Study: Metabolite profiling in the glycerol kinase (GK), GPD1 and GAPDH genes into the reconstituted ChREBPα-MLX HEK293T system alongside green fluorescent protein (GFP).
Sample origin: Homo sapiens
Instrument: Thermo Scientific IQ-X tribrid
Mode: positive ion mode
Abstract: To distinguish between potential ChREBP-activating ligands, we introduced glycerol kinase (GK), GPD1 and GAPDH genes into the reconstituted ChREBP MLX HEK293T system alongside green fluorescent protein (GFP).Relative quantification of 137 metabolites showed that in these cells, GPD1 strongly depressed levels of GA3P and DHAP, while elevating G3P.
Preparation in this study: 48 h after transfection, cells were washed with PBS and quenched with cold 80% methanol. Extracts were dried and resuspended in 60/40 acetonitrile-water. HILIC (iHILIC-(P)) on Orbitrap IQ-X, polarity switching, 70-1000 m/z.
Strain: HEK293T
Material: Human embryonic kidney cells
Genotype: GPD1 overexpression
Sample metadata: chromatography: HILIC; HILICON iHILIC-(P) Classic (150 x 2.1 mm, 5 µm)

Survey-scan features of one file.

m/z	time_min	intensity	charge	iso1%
290.241	10.63	5.6e4	-	-
462.059	10.63	5.2e4	-	-
397.166	10.63	5.2e4	-	-
277.095	10.63	4.5e4	-	-
308.187	10.63	4.4e4	-	-
353.004	10.63	4.3e4	-	-
185.092	10.63	4.0e4	-	-
222.656	10.63	3.9e4	-	-
346.048	10.63	3.3e4	-	-
399.145	10.63	3.2e4	-	-
143.082	10.71	3.6e4	-	-
162.113	10.74	4.0e5	-	-
146.118	10.74	1.2e5	-	-
132.079	10.74	8.1e4	-	-
132.082	10.74	6.3e4	-	-
132.083	10.74	4.6e4	-	-
405.010	10.77	4.5e5	1	10
364.204	10.77	2.3e5	2	37
598.069	10.77	2.3e5	1	21
618.998	10.77	8.5e4	1	22
422.037	10.77	7.4e4	-	-
603.024	10.77	4.7e4	-	-
581.042	10.77	4.7e4	-	-
192.123	10.79	4.3e4	-	-
206.164	10.85	4.5e4	-	-
254.161	10.85	3.4e4	-	-
406.146	10.87	3.9e4	-	-
392.131	10.90	4.6e4	-	-
563.979	10.95	3.9e5	1	28
545.968	10.95	3.8e5	1	26
561.953	10.95	8.7e4	-	-
562.995	10.95	5.0e4	-	-
390.960	10.95	4.1e4	-	-
152.057	10.95	3.4e4	-	-
399.901	11.00	5.0e4	3	44
301.153	11.00	3.6e4	-	-
203.162	11.03	1.1e5	-	-
203.142	11.03	1.0e5	-	-
551.066	11.03	4.2e4	-	-
204.148	11.06	2.0e5	-	-
158.129	11.06	8.3e4	-	-
147.113	11.08	1.1e5	-	-
203.136	11.08	3.3e4	-	-
114.068	11.14	3.6e4	-	-
90.055	11.16	3.4e5	-	-
162.113	11.16	1.4e5	-	-
177.102	11.16	8.1e4	1	11
160.076	11.19	2.0e5	1	10
371.266	11.19	9.5e4	1	26
238.636	11.19	9.3e4	-	-
186.136	11.19	5.5e4	2	22
137.071	11.24	6.5e4	-	-
418.908	11.24	3.6e4	3	70
248.143	11.27	3.2e5	1	11
173.129	11.27	3.2e4	-	-
338.526	11.30	8.4e4	3	51
345.250	11.30	5.0e4	-	-
176.876	11.30	3.6e4	-	-
282.182	11.30	3.2e4	-	-
189.152	11.37	5.6e4	-	-
233.655	11.40	3.0e5	2	25
130.086	11.40	2.6e5	1	6
204.123	11.40	1.2e5	-	-
744.863	11.40	5.0e4	-	-
144.138	11.40	4.5e4	-	-
94.930	11.40	4.2e4	-	-
437.915	11.40	3.5e4	3	73
818.848	11.40	3.3e4	-	-
189.170	11.43	6.7e4	-	-
190.158	11.43	5.9e4	-	-
189.168	11.43	5.9e4	-	-
160.902	11.43	5.2e4	-	-
744.590	11.43	4.2e4	-	-
744.499	11.43	3.3e4	-	-
744.681	11.45	6.8e4	-	-
744.772	11.45	5.2e4	-	-
744.954	11.45	4.7e4	-	-
819.048	11.45	4.5e4	-	-
744.407	11.45	3.4e4	-	-
220.647	11.48	1.5e5	-	-
146.165	11.48	8.5e4	-	-
818.948	11.48	4.8e4	-	-
95.060	11.51	1.1e5	-	-
214.647	11.53	2.6e5	2	21
70.065	11.53	2.5e5	-	-
475.054	11.53	1.0e5	-	-
244.166	11.53	7.2e4	-	-
174.124	11.53	4.4e4	-	-
991.314	11.53	3.7e4	-	-
134.094	11.53	3.4e4	-	-
116.075	11.53	3.4e4	-	-
834.844	11.53	3.4e4	-	-
221.149	11.56	5.5e4	-	-
191.139	11.59	1.5e5	-	-
228.086	11.59	7.0e4	-	-
85.076	11.59	6.1e4	-	-
241.155	11.59	5.5e4	-	-
116.073	11.59	4.3e4	-	-
322.055	11.61	1.4e5	-	-
714.811	11.61	1.2e5	-	-
148.061	11.61	1.1e5	-	-
322.060	11.61	9.8e4	-	-
258.110	11.61	8.1e4	-	-
240.050	11.61	6.4e4	-	-
779.884	11.61	6.0e4	-	-
714.394	11.61	4.6e4	-	-
116.075	11.61	4.1e4	-	-
400.245	11.61	4.1e4	-	-
369.223	11.61	3.6e4	-	-
308.092	11.64	6.3e5	1	11
665.129	11.64	5.2e5	1	26
286.056	11.64	4.7e5	1	11
276.072	11.64	4.0e5	1	10
367.135	11.64	3.9e5	1	14
681.103	11.64	3.6e5	1	24
194.085	11.64	2.6e5	1	9
258.061	11.64	2.2e5	-	-
239.139	11.64	1.6e5	1	14
425.141	11.64	1.2e5	-	-
260.186	11.64	1.1e5	1	14
779.520	11.64	1.1e5	-	-
226.180	11.64	9.9e4	-	-
80.518	11.64	8.0e4	-	-
779.429	11.64	8.0e4	-	-
80.520	11.64	7.1e4	-	-
703.084	11.64	7.0e4	1	32
492.183	11.64	6.8e4	-	-
660.174	11.64	6.0e4	-	-
228.089	11.64	5.5e4	-	-
857.472	11.64	5.4e4	-	-
212.056	11.64	5.2e4	-	-
194.045	11.64	4.9e4	-	-
715.062	11.64	4.8e4	-	-
991.251	11.64	4.2e4	-	-
933.119	11.64	3.7e4	-	-
90.007	11.64	3.5e4	-	-
145.134	11.64	3.2e4	-	-
104.107	11.66	2.3e5	1	6
190.108	11.66	1.6e5	1	11
194.118	11.66	1.3e5	-	-
571.152	11.66	9.0e4	1	22
719.059	11.66	8.3e4	1	24
587.126	11.66	8.0e4	-	-
555.147	11.66	7.9e4	-	-
779.611	11.66	7.7e4	-	-
571.122	11.66	7.5e4	-	-
105.074	11.66	5.1e4	-	-
252.049	11.66	3.8e4	-	-
349.118	11.66	3.8e4	-	-
240.160	11.66	3.8e4	-	-
779.976	11.66	3.7e4	-	-
250.051	11.69	5.5e5	-	-
266.056	11.69	2.2e5	1	8
343.235	11.69	2.0e5	1	16
714.644	11.69	1.9e5	-	-
779.702	11.69	1.1e5	-	-
714.728	11.69	1.0e5	-	-
250.082	11.69	1.0e5	-	-
234.077	11.69	8.3e4	-	-
172.121	11.69	6.1e4	-	-
397.989	11.69	5.7e4	-	-
252.639	11.69	5.6e4	-	-
382.015	11.69	5.3e4	-	-
857.571	11.69	4.9e4	-	-
122.081	11.69	4.9e4	-	-
857.271	11.69	4.5e4	-	-
232.041	11.69	3.7e4	-	-
714.561	11.71	1.2e5	3	80
714.477	11.71	8.1e4	2	75
277.095	11.71	4.4e4	-	-
857.371	11.71	3.5e4	-	-
779.794	11.74	8.2e4	-	-
298.188	11.74	7.1e4	-	-
279.159	11.74	4.4e4	-	-
421.174	11.74	4.1e4	-	-
373.245	11.77	1.3e5	1	24
187.126	11.77	1.1e5	-	-
988.766	11.79	3.4e4	-	-
238.148	11.82	1.3e5	2	23
779.338	11.85	4.6e4	-	-
988.826	11.85	4.6e4	-	-
213.640	11.90	3.8e5	2	21
72.081	11.90	1.5e5	-	-
176.876	11.90	5.1e4	-	-
144.102	11.93	4.1e5	1	8
199.085	11.93	4.2e4	-	-
485.309	11.95	6.4e4	1	26
188.140	12.01	3.4e5	1	9
98.097	12.01	5.4e4	-	-
428.037	12.01	4.1e4	-	-
113.107	12.01	3.7e4	-	-
199.132	12.06	1.6e5	2	16
208.635	12.06	3.9e4	-	-
162.113	12.11	1.2e5	-	-
255.098	12.14	3.8e5	1	13
186.124	12.14	1.2e5	2	18
146.165	12.17	1.0e5	1	8
144.928	12.22	3.2e4	-	-
160.902	12.25	6.8e4	-	-
316.819	12.35	4.7e4	-	-
487.214	12.35	3.9e4	-	-
278.863	12.38	1.2e5	-	-
274.960	12.38	6.6e4	-	-
262.888	12.38	6.4e4	-	-
306.077	12.38	5.9e4	-	-
300.845	12.38	4.8e4	-	-
74.096	12.41	5.0e5	-	-
123.594	12.41	4.1e4	-	-
246.193	12.41	3.5e4	-	-
247.179	12.43	3.9e4	-	-
432.257	12.51	5.9e4	-	-
216.632	12.54	6.5e5	2	16
147.102	12.54	4.1e4	-	-
100.076	12.56	1.9e5	-	-
228.113	12.56	5.9e4	-	-
315.188	12.56	3.5e4	-	-
99.092	12.59	5.7e5	1	6
185.069	12.59	3.9e5	1	7
85.065	12.59	1.5e5	-	-
117.102	12.59	1.0e5	-	-
207.051	12.59	9.7e4	-	-
101.107	12.59	8.4e4	-	-
82.065	12.59	6.7e4	-	-
147.126	12.59	3.6e4	-	-
129.102	12.62	6.1e5	1	6
104.107	12.62	2.2e5	1	7
130.091	12.62	1.3e5	1	11
169.095	12.62	8.1e4	-	-
223.025	12.62	7.9e4	-	-
228.110	12.62	7.7e4	-	-
191.077	12.62	5.3e4	-	-
258.110	12.62	3.9e4	-	-
273.654	12.64	6.6e5	2	25
194.085	12.64	3.9e5	1	8
148.110	12.64	2.0e5	1	8
147.122	12.64	7.6e4	-	-
340.191	12.64	6.3e4	-	-
174.124	12.64	6.2e4	-	-
234.077	12.64	6.0e4	-	-
546.300	12.64	6.0e4	1	21
200.637	12.64	4.9e4	-	-
112.076	12.64	4.1e4	-	-
207.092	12.64	3.8e4	-	-
245.143	12.67	3.9e4	-	-
250.051	12.69	3.8e5	1	8
266.056	12.69	1.9e5	1	11
250.082	12.69	7.7e4	-	-
188.140	12.72	2.2e5	1	10
366.194	12.72	1.1e5	2	30
157.170	12.75	2.0e5	-	-
302.165	12.75	6.2e4	-	-
330.675	12.77	7.5e4	2	27
337.900	12.83	1.7e5	-	-
102.128	12.91	1.9e5	-	-
175.110	12.93	1.0e5	-	-
175.107	12.93	6.0e4	-	-
386.207	12.96	2.1e5	1	14
70.065	12.96	1.6e5	-	-
129.114	12.96	9.1e4	-	-
197.101	12.96	6.2e4	-	-
349.231	12.96	5.3e4	-	-
146.093	12.96	4.2e4	-	-
130.100	12.96	3.9e4	-	-
112.087	12.99	4.0e5	1	6
176.116	12.99	2.2e5	1	8
145.108	12.99	1.7e5	1	7
213.075	12.99	1.3e5	1	8
402.212	12.99	1.1e5	1	15
158.093	12.99	9.3e4	1	11
174.088	12.99	6.9e4	-	-
157.109	12.99	5.1e4	-	-
173.104	12.99	4.3e4	-	-
368.197	12.99	4.2e4	-	-
235.057	12.99	3.5e4	-	-
175.131	13.04	4.6e4	-	-
230.635	13.09	6.0e4	-	-
90.055	13.14	1.9e5	1	4
120.102	13.17	5.2e4	-	-
144.113	13.25	6.2e4	-	-
162.113	13.28	5.5e4	-	-
252.163	13.36	4.2e5	2	22
417.866	13.47	3.8e4	-	-
421.174	13.55	3.5e4	1	23
104.082	13.76	4.2e4	-	-
115.123	13.93	3.4e4	-	-
188.176	14.06	1.7e5	1	10
144.102	14.06	4.7e4	-	-
142.086	14.06	3.5e4	-	-
146.165	14.14	1.2e5	1	9
162.113	14.14	4.6e4	-	-
204.123	14.14	4.2e4	-	-
212.091	14.25	3.3e4	-	-
120.024	14.33	3.3e4	-	-
94.930	14.49	6.5e4	-	-
176.876	14.55	8.1e4	-	-
355.155	14.57	7.0e4	1	16
152.022	14.57	3.3e4	-	-
160.902	14.60	1.4e5	-	-
162.113	14.63	4.4e4	-	-
200.894	14.65	4.6e4	-	-
266.866	14.65	4.4e4	-	-
155.154	14.65	3.6e4	-	-
306.859	14.68	3.5e4	-	-
140.972	14.76	6.4e4	-	-
180.964	14.76	4.0e4	-	-
250.082	14.79	8.6e4	-	-
234.077	14.82	1.2e5	1	6
226.905	14.82	6.2e4	-	-
156.985	14.84	4.5e4	-	-
212.033	14.84	4.4e4	-	-
292.877	14.87	7.4e4	-	-
979.769	14.87	3.7e4	-	-
833.786	14.89	7.1e4	-	-
332.870	14.89	5.1e4	-	-
605.795	14.89	4.7e4	-	-
667.794	14.89	4.6e4	-	-
709.786	14.89	3.6e4	-	-
740.786	14.89	3.4e4	-	-
252.929	14.92	5.5e5	1	2
508.848	14.92	4.5e5	1	6
570.848	14.92	4.2e5	1	7
676.812	14.92	3.6e5	1	11
764.740	14.92	3.2e5	1	10
420.868	14.92	2.5e5	-	-
906.777	14.92	1.9e5	1	17
548.866	14.92	1.8e5	-	-
716.831	14.92	1.6e5	1	10
844.777	14.92	9.7e4	-	-
356.914	14.92	8.2e4	-	-
811.804	14.92	6.8e4	-	-
769.813	14.92	6.7e4	-	-
422.886	14.92	6.7e4	-	-
853.795	14.92	6.3e4	-	-
870.705	14.92	6.2e4	-	-
917.769	14.92	6.1e4	-	-
665.821	14.92	6.0e4	-	-
718.804	14.92	5.9e4	-	-
791.795	14.92	5.7e4	-	-
855.768	14.92	5.6e4	-	-
802.786	14.92	5.1e4	-	-
866.762	14.92	5.0e4	-	-
696.822	14.92	5.0e4	-	-
771.785	14.92	4.8e4	-	-
749.803	14.92	4.7e4	-	-
687.803	14.92	4.6e4	-	-
762.767	14.92	4.6e4	-	-
707.813	14.92	4.5e4	-	-
541.821	14.92	4.5e4	-	-
937.778	14.92	4.5e4	-	-
583.812	14.92	4.4e4	-	-
970.749	14.92	4.4e4	-	-
656.803	14.92	4.3e4	-	-
959.759	14.92	4.3e4	-	-
142.967	14.92	4.2e4	-	-
939.750	14.92	4.2e4	-	-
358.919	14.92	4.2e4	-	-
610.866	14.92	3.9e4	-	-
634.820	14.92	3.9e4	-	-
758.822	14.92	3.5e4	-	-
751.778	14.92	3.3e4	-	-
581.839	14.92	3.3e4	-	-
835.761	14.92	3.2e4	-	-
530.830	14.94	6.4e5	1	6
614.812	14.94	5.1e5	1	7
486.865	14.94	4.3e5	1	8
354.896	14.94	4.2e5	1	3
592.830	14.94	4.2e5	1	7
720.776	14.94	4.0e5	1	8
698.795	14.94	3.9e5	1	13
804.758	14.94	3.3e5	1	10
654.830	14.94	3.1e5	1	10
464.884	14.94	2.9e5	1	6
782.776	14.94	2.9e5	1	12
826.740	14.94	2.4e5	1	10
742.758	14.94	2.3e5	1	9
632.848	14.94	2.1e5	1	11
698.767	14.94	2.1e5	1	7
526.884	14.94	2.0e5	-	-
822.795	14.94	1.7e5	1	11
104.992	14.94	1.5e5	-	-
954.686	14.94	1.4e5	1	14
250.949	14.94	1.4e5	-	-
738.813	14.94	1.4e5	1	15
884.795	14.94	1.3e5	1	17
316.921	14.94	1.3e5	-	-
800.813	14.94	1.3e5	1	10
760.795	14.94	1.3e5	-	-
928.759	14.94	1.2e5	-	-
84.911	14.94	1.2e5	-	-
932.704	14.94	1.2e5	-	-
848.722	14.94	9.9e4	-	-
102.974	14.94	9.5e4	-	-
864.786	14.94	7.4e4	-	-
968.777	14.94	7.2e4	-	-
780.804	14.94	6.2e4	-	-
462.879	14.94	6.0e4	-	-
895.786	14.94	6.0e4	-	-
875.777	14.94	5.6e4	-	-
866.732	14.94	5.5e4	-	-
87.977	14.94	5.3e4	-	-
